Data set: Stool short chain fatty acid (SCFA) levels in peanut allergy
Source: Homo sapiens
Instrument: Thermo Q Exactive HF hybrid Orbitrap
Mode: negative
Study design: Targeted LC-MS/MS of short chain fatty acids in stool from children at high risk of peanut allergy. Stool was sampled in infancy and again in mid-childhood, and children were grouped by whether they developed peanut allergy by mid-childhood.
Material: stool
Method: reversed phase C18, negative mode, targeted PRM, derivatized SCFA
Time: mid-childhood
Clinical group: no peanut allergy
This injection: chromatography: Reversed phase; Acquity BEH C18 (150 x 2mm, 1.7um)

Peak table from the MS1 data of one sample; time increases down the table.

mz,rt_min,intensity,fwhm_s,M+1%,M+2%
227.0384,4.85,6.0e3,2,-,-
198.8850,4.85,5.9e3,2,-,-
159.9644,4.85,5.6e3,15,-,-
402.8991,4.85,4.9e3,7,-,-
335.8359,4.85,4.7e3,3,-,-
219.8624,4.85,4.0e3,2,-,-
222.8990,4.86,5.6e3,18,-,-
390.8748,4.86,4.2e3,2,-,-
395.9616,4.86,4.0e3,2,-,-
321.9118,4.86,6.4e3,22,-,-
393.8499,4.86,6.0e3,2,-,-
184.0973,4.86,4.1e3,2,-,-
210.9496,4.86,4.0e3,4,-,-
235.8612,4.87,1.4e4,4,-,-
440.2559,4.87,7.4e3,3,-,-
287.9129,4.87,5.8e3,16,-,-
194.9365,4.87,5.7e3,12,-,-
289.8904,4.87,4.9e3,7,-,-
240.8707,4.87,4.6e3,4,-,-
379.8398,4.87,3.8e3,2,-,-
228.9601,4.87,6.4e3,53,-,-
322.9140,4.87,5.7e3,11,-,-
248.8909,4.87,5.7e3,2,-,-
204.9020,4.87,5.1e3,4,-,-
200.9401,4.87,4.7e3,8,-,-
248.0401,4.87,4.6e3,3,-,-
218.9341,4.87,4.5e3,2,-,-
187.9340,4.87,4.0e3,2,-,-
227.9126,4.87,3.9e3,2,-,-
296.0889,4.88,1.0e4,3,-,-
298.9407,4.88,6.1e3,18,-,-
303.9321,4.88,5.6e3,4,-,-
242.8873,4.88,4.9e3,4,-,-
160.9146,4.88,4.1e3,3,-,-
315.1103,4.88,7.8e3,2,-,-
294.9857,4.88,6.8e3,20,-,-
366.8700,4.88,5.0e3,5,-,-
158.9902,4.88,4.3e3,5,-,-
216.0128,4.89,5.8e3,2,-,-
157.8716,4.90,8.0e3,3,-,-
310.0684,4.90,5.5e3,3,-,-
489.8715,4.90,4.2e3,4,-,-
189.8701,4.90,3.9e3,2,-,-
198.8849,4.90,4.8e3,4,-,-
289.8857,4.90,4.3e3,4,-,-
200.1288,4.90,5.7e3,9,-,-
213.0224,4.90,4.8e3,3,-,-
316.8491,4.90,4.5e3,5,-,-
213.8873,4.91,5.7e3,25,-,-
224.9129,4.91,5.3e3,22,-,-
405.8765,4.91,4.4e3,5,-,-
216.9092,4.91,4.1e3,4,-,-
204.9663,4.91,3.8e3,1,-,-
158.0451,4.91,3.7e3,3,-,-
235.9902,4.91,1.4e4,5,-,-
157.8710,4.91,9.0e3,3,-,-
235.8637,4.91,7.7e3,3,-,-
240.8707,4.91,5.6e3,6,-,-
363.8762,4.92,5.9e3,13,-,-
173.1177,4.92,5.9e3,4,-,-
316.8875,4.92,5.0e3,5,-,-
194.9267,4.92,4.3e3,4,-,-
177.0398,4.92,4.1e3,4,-,-
216.9665,4.92,4.1e3,2,-,-
181.9313,4.92,5.2e3,9,-,-
303.9377,4.92,3.9e3,2,-,-
157.8716,4.93,9.1e3,6,-,-
405.1032,4.93,8.1e3,4,-,-
451.1087,4.93,1.7e4,3,-,-
160.9146,4.93,4.5e3,2,-,-
231.8712,4.93,4.5e3,9,-,-
159.8685,4.93,4.1e3,2,-,-
196.9465,4.94,1.7e4,15,-,-
207.9839,4.94,7.3e3,5,-,-
227.0384,4.94,6.6e3,3,-,-
347.9424,4.94,4.5e3,3,-,-
214.8919,4.94,4.3e3,7,-,-
344.8222,4.94,4.1e3,2,-,-
369.9220,4.94,5.5e3,2,-,-
159.0848,4.94,5.1e3,9,-,-
246.9234,4.94,4.0e3,3,-,-
255.9511,4.94,3.9e3,5,-,-
210.9496,4.95,4.7e3,2,-,-
170.8701,4.95,3.8e3,3,-,-
259.9097,4.95,5.2e3,12,-,-
154.0501,4.95,4.4e3,6,-,-
180.9229,4.96,9.7e3,26,-,-
244.9478,4.96,5.4e3,6,-,-
219.8624,4.96,5.3e3,3,-,-
333.0184,4.96,4.7e3,3,-,-
255.9220,4.96,4.5e3,5,-,-
189.0164,4.96,4.2e3,5,-,-
248.8912,4.96,5.5e3,1,-,-
184.8954,4.96,5.0e3,9,-,-
164.0458,4.96,4.7e3,2,-,-
244.8881,4.96,4.1e3,4,-,-
199.8045,4.97,4.5e3,2,-,-
430.8631,4.97,4.0e3,3,-,-
263.8896,4.97,5.4e3,10,-,-
303.9322,4.97,4.8e3,15,-,-
333.8777,4.98,5.0e3,10,-,-
160.8412,4.98,4.9e3,2,-,-
204.9663,4.98,4.8e3,6,-,-
207.9841,4.98,6.9e3,3,-,-
211.0972,4.98,5.3e3,8,-,-
189.0296,4.98,5.0e3,11,-,-
208.9732,4.98,4.0e3,6,-,-
415.8671,4.98,3.8e3,3,-,-
186.1130,4.98,1.4e4,3,-,-
180.9229,4.98,8.3e3,3,-,-
174.9962,4.98,7.9e3,8,-,-
265.9279,4.98,4.4e3,3,-,-
207.9185,4.99,7.8e3,2,-,-
222.9060,4.99,6.0e3,29,-,-
241.9136,4.99,4.8e3,10,-,-
199.0971,4.99,4.8e3,5,-,-
489.8715,4.99,4.4e3,3,-,-
283.9543,4.99,5.9e3,19,-,-
227.0384,4.99,5.6e3,1,-,-
316.8749,4.99,5.0e3,6,-,-
300.9194,4.99,4.1e3,5,-,-
226.8999,5.00,5.4e3,5,-,-
209.0757,5.00,4.6e3,4,-,-
366.8699,5.00,3.7e3,4,-,-
171.0193,5.01,7.0e3,16,-,-
369.9221,5.01,4.5e3,2,-,-
376.9039,5.01,4.2e3,2,-,-
310.0684,5.01,5.1e3,4,-,-
248.8912,5.01,4.8e3,2,-,-
440.8902,5.01,4.7e3,7,-,-
195.9066,5.01,4.1e3,5,-,-
365.8894,5.02,5.5e3,6,-,-
216.9092,5.02,4.5e3,4,-,-
324.9428,5.02,4.0e3,3,-,-
255.8818,5.02,4.3e3,3,-,-
179.0343,5.02,4.2e3,11,-,-
189.8702,5.02,3.8e3,1,-,-
235.9900,5.03,1.4e4,9,-,-
207.9838,5.03,6.6e3,12,-,-
468.8971,5.03,6.1e3,3,-,-
430.8630,5.03,4.1e3,2,-,-
157.8715,5.03,8.7e3,2,-,-
314.0998,5.04,7.0e3,6,-,-
173.1177,5.04,4.3e3,11,-,-
213.9183,5.04,4.2e3,4,-,-
200.0924,5.04,4.1e3,4,-,-
226.9004,5.04,5.4e3,4,-,-
405.8766,5.04,4.5e3,4,-,-
354.8960,5.04,4.4e3,6,-,-
204.9365,5.05,5.8e3,14,-,-
218.9701,5.05,3.7e3,6,-,-
294.9857,5.05,4.9e3,10,-,-
264.9095,5.05,4.7e3,2,-,-
230.9136,5.05,4.5e3,7,-,-
256.9208,5.05,4.4e3,8,-,-
353.8567,5.05,4.1e3,5,-,-
245.8529,5.05,4.0e3,5,-,-
206.0568,5.05,1.8e4,6,-,-
235.8609,5.05,1.2e4,3,-,-
155.9306,5.05,5.8e3,27,-,-
318.8751,5.05,5.6e3,9,-,-
248.8906,5.05,4.8e3,2,-,-
402.8990,5.05,4.7e3,7,-,-
352.0735,5.05,3.9e3,2,-,-
160.8412,5.06,5.0e3,4,-,-
248.0401,5.06,4.0e3,2,-,-
340.8865,5.06,3.7e3,3,-,-
369.9221,5.06,3.7e3,3,-,-
350.0764,5.06,1.2e4,5,-,-
222.9155,5.06,8.8e3,90,-,-
300.9195,5.06,4.6e3,6,-,-
228.9825,5.06,4.5e3,4,-,-
194.9268,5.07,7.1e3,7,-,-
210.9621,5.07,5.3e3,9,-,-
200.9401,5.07,4.6e3,5,-,-
277.9368,5.07,4.6e3,11,-,-
230.8998,5.07,4.4e3,12,-,-
327.8597,5.07,3.8e3,2,-,-
398.8869,5.07,5.2e3,6,-,-
334.1161,5.08,1.2e4,3,-,-
180.9229,5.08,9.0e3,4,-,-
355.8937,5.08,5.5e3,37,-,-
363.8762,5.08,4.5e3,2,-,-
249.9420,5.08,4.4e3,4,-,-
261.9198,5.08,3.9e3,3,-,-
207.9185,5.08,7.2e3,6,-,-
360.0512,5.08,6.1e3,4,-,-
320.8645,5.08,4.6e3,3,-,-
159.9644,5.08,4.5e3,10,-,-
200.1288,5.08,4.2e3,3,-,-
278.8534,5.08,4.2e3,1,-,-
268.9073,5.08,4.1e3,6,-,-
155.0705,5.08,3.8e3,2,-,-
222.8990,5.09,4.4e3,5,-,-
289.8904,5.09,4.4e3,15,-,-
159.0848,5.09,3.9e3,3,-,-
157.8714,5.09,8.7e3,5,-,-
166.0138,5.09,6.9e3,20,-,-
427.1475,5.09,5.5e3,2,-,-
158.0144,5.09,5.1e3,4,-,-
242.8873,5.09,4.4e3,2,-,-
254.9058,5.09,4.0e3,3,-,-
211.9078,5.09,3.9e3,7,-,-
248.8915,5.10,5.3e3,3,-,-
171.0193,5.10,4.9e3,1,-,-
303.9378,5.10,4.6e3,2,-,-
158.9902,5.10,3.8e3,2,-,-
250.0445,5.10,3.8e3,4,-,-
294.9151,5.11,7.5e3,81,-,-
180.9301,5.11,7.2e3,1,-,-
285.9270,5.11,4.6e3,8,-,-
235.8634,5.11,1.0e4,2,-,-
194.9365,5.12,5.4e3,12,-,-
341.9059,5.12,5.0e3,6,-,-
170.8702,5.12,4.6e3,3,-,-
342.9479,5.12,3.8e3,1,-,-
240.8708,5.12,3.7e3,1,-,-
154.9457,5.12,4.9e3,21,-,-
161.0448,5.12,4.2e3,2,-,-
323.8693,5.13,5.3e3,4,-,-
322.1523,5.13,9.8e3,3,-,-
198.8849,5.13,5.4e3,8,-,-
196.9465,5.14,1.7e4,17,-,-
214.0330,5.14,4.5e3,3,-,-
402.8991,5.14,4.4e3,4,-,-
218.9632,5.14,5.5e3,14,-,-
211.0973,5.14,4.7e3,10,-,-
390.8747,5.14,4.1e3,3,-,-
157.8716,5.15,1.1e4,12,-,-
226.8998,5.15,5.0e3,3,-,-
264.9095,5.15,4.4e3,5,-,-
237.1073,5.15,4.2e3,7,-,-
296.8905,5.15,3.9e3,3,-,-
175.1160,5.15,1.2e4,3,-,-
308.1367,5.15,6.2e3,2,-,-
365.8894,5.15,5.2e3,4,-,-
184.8951,5.15,4.4e3,4,-,-
181.9169,5.15,4.0e3,8,-,-
248.8912,5.16,5.0e3,1,-,-
159.8685,5.16,4.6e3,4,-,-
416.8472,5.16,4.4e3,7,-,-
223.9179,5.16,4.2e3,2,-,-
255.9511,5.16,4.0e3,5,-,-
261.9199,5.16,3.9e3,2,-,-
216.9092,5.16,4.6e3,3,-,-
175.9680,5.17,7.4e3,32,-,-
200.9401,5.17,6.5e3,6,-,-
194.9460,5.17,4.9e3,11,-,-
327.8595,5.17,4.3e3,2,-,-
207.0660,5.17,4.0e3,2,-,-
178.8148,5.17,1.3e4,49,-,-
180.9229,5.17,1.2e4,6,-,-
381.0149,5.17,7.3e3,3,-,-
154.9319,5.17,5.3e3,2,-,-
231.8711,5.17,4.9e3,2,-,-
213.9183,5.17,4.6e3,2,-,-
240.8707,5.17,4.1e3,2,-,-
321.0374,5.18,2.1e4,4,-,-
235.9902,5.18,1.3e4,3,-,-
174.9963,5.18,7.8e3,12,-,-
323.0344,5.18,7.6e3,3,-,-
290.8988,5.18,6.7e3,6,-,-
154.8976,5.18,6.1e3,26,-,-
231.8632,5.18,4.0e3,3,-,-
362.9754,5.18,1.6e4,3,-,-
361.0464,5.18,1.4e4,4,-,-
371.0062,5.18,5.5e3,2,-,-
230.8998,5.18,4.8e3,3,-,-
179.0344,5.18,4.7e3,2,-,-
201.0764,5.18,4.4e3,6,-,-
360.9778,5.19,2.0e4,4,-,-
361.9675,5.19,1.6e4,4,-,-
361.0558,5.19,1.5e4,3,-,-
467.0411,5.19,1.1e4,3,-,-
461.0246,5.19,6.2e3,3,-,-
365.0040,5.19,6.1e3,3,-,-
383.0283,5.19,4.7e3,3,-,-
226.9002,5.19,4.2e3,2,-,-
160.9819,5.19,3.8e3,7,-,-
475.9889,5.19,1.9e4,3,-,-
393.0370,5.19,1.7e4,3,-,-
288.9006,5.19,1.7e4,51,-,-
348.0565,5.19,1.0e4,3,-,-
389.0251,5.19,8.4e3,3,-,-
397.9725,5.19,6.4e3,3,-,-
244.9478,5.19,5.9e3,39,-,-
396.9540,5.19,5.6e3,2,-,-
389.8918,5.19,4.7e3,2,-,-
402.8991,5.20,4.8e3,15,-,-
256.9207,5.20,4.3e3,6,-,-
170.8701,5.20,3.8e3,2,-,-
237.8975,5.20,8.1e3,49,-,-
259.9097,5.20,4.9e3,16,-,-
287.9129,5.20,4.3e3,2,-,-
272.0350,5.21,6.2e3,3,-,-
268.8430,5.21,4.5e3,2,-,-
218.9701,5.21,4.1e3,2,-,-
192.8899,5.21,5.8e3,5,-,-
222.8990,5.21,5.4e3,22,-,-
194.9268,5.21,4.5e3,3,-,-
271.9245,5.21,4.1e3,3,-,-
438.8742,5.21,4.0e3,8,-,-
181.8969,5.21,4.0e3,3,-,-
339.1311,5.22,6.5e3,2,-,-
377.8578,5.22,5.0e3,15,-,-
318.8750,5.22,4.9e3,5,-,-
255.9219,5.22,4.7e3,7,-,-
316.8748,5.22,4.5e3,14,-,-
173.1176,5.22,4.2e3,4,-,-
393.8498,5.22,4.1e3,5,-,-
440.8899,5.22,4.9e3,23,-,-
241.9136,5.23,4.3e3,2,-,-
208.9733,5.23,4.2e3,9,-,-
285.9271,5.23,4.1e3,7,-,-
180.9229,5.23,1.2e4,18,-,-
265.0944,5.23,6.8e3,3,-,-
354.8963,5.23,4.6e3,12,-,-
316.8875,5.23,4.5e3,13,-,-
405.8766,5.23,4.4e3,2,-,-
210.9622,5.23,4.3e3,3,-,-
379.0875,5.23,4.3e3,2,-,-
249.9420,5.23,4.6e3,2,-,-
231.8712,5.23,3.8e3,4,-,-
257.8193,5.24,4.3e3,7,-,-
160.9146,5.24,3.9e3,5,-,-
248.8912,5.25,5.5e3,3,-,-
352.0735,5.25,5.1e3,6,-,-
189.0296,5.25,4.1e3,7,-,-
355.8619,5.25,5.0e3,3,-,-
289.8904,5.25,4.3e3,16,-,-
418.8462,5.25,4.2e3,2,-,-
433.8371,5.25,3.9e3,3,-,-
235.8633,5.26,9.4e3,3,-,-
154.9319,5.26,4.3e3,3,-,-
316.9062,5.26,1.0e4,84,-,-
181.0156,5.26,6.2e3,39,-,-
179.0343,5.26,4.4e3,14,-,-
430.8628,5.26,3.8e3,5,-,-
350.0764,5.27,1.7e4,5,-,-
174.9963,5.27,7.7e3,8,-,-
207.9841,5.27,6.2e3,11,-,-
287.9129,5.27,5.2e3,13,-,-
226.9000,5.27,5.0e3,4,-,-
195.9066,5.27,4.4e3,4,-,-
416.8471,5.27,5.6e3,12,-,-
377.0954,5.27,5.0e3,4,-,-
210.9496,5.27,4.1e3,15,-,-
264.9094,5.27,4.0e3,5,-,-
255.8818,5.27,3.8e3,2,-,-
314.0997,5.28,1.8e4,5,-,-
227.0384,5.28,9.4e3,5,-,-
303.1676,5.28,5.4e3,2,-,-
160.8412,5.28,4.5e3,6,-,-
371.1550,5.28,4.2e3,2,-,-
255.9510,5.28,3.9e3,4,-,-
341.9059,5.28,4.7e3,4,-,-
489.8714,5.28,4.0e3,2,-,-
252.9967,5.29,1.1e4,94,-,-
164.0458,5.29,9.2e3,6,-,-
465.2108,5.29,4.8e3,2,-,-
235.9623,5.29,4.4e3,5,-,-
231.8632,5.29,4.1e3,7,-,-
248.8911,5.30,5.9e3,5,-,-
226.0696,5.30,5.2e3,5,-,-
469.9133,5.30,4.7e3,3,-,-
288.9534,5.30,4.3e3,17,-,-
241.9136,5.30,4.1e3,6,-,-
249.9421,5.30,4.0e3,3,-,-
216.9664,5.30,3.9e3,1,-,-
180.9294,5.30,6.8e3,25,-,-
294.1099,5.30,5.1e3,2,-,-
208.9733,5.30,4.5e3,6,-,-
436.8775,5.30,4.1e3,6,-,-
282.0733,5.31,6.6e3,3,-,-
155.9306,5.31,4.9e3,4,-,-
218.9632,5.31,4.1e3,7,-,-
228.9825,5.31,4.6e3,3,-,-
210.9621,5.32,3.7e3,5,-,-
365.8894,5.32,5.5e3,2,-,-
376.9040,5.32,4.4e3,4,-,-
336.8910,5.32,4.3e3,2,-,-
405.8767,5.32,4.1e3,1,-,-
218.9341,5.32,4.0e3,4,-,-
323.8693,5.32,3.8e3,3,-,-
200.9401,5.33,4.4e3,2,-,-
189.0164,5.33,4.4e3,10,-,-
225.0617,5.33,5.6e3,40,-,-
159.8686,5.33,4.5e3,7,-,-
278.9216,5.34,9.2e3,74,-,-
157.8715,5.34,8.7e3,2,-,-
207.9185,5.34,7.8e3,7,-,-
255.8222,5.34,5.3e3,3,-,-
321.9118,5.34,4.9e3,23,-,-
181.9313,5.34,4.7e3,4,-,-
161.0448,5.34,4.6e3,8,-,-
384.1054,5.34,4.1e3,2,-,-
173.1176,5.34,5.0e3,15,-,-
154.9457,5.34,4.9e3,16,-,-
201.0764,5.34,4.3e3,3,-,-
213.8873,5.35,4.3e3,2,-,-
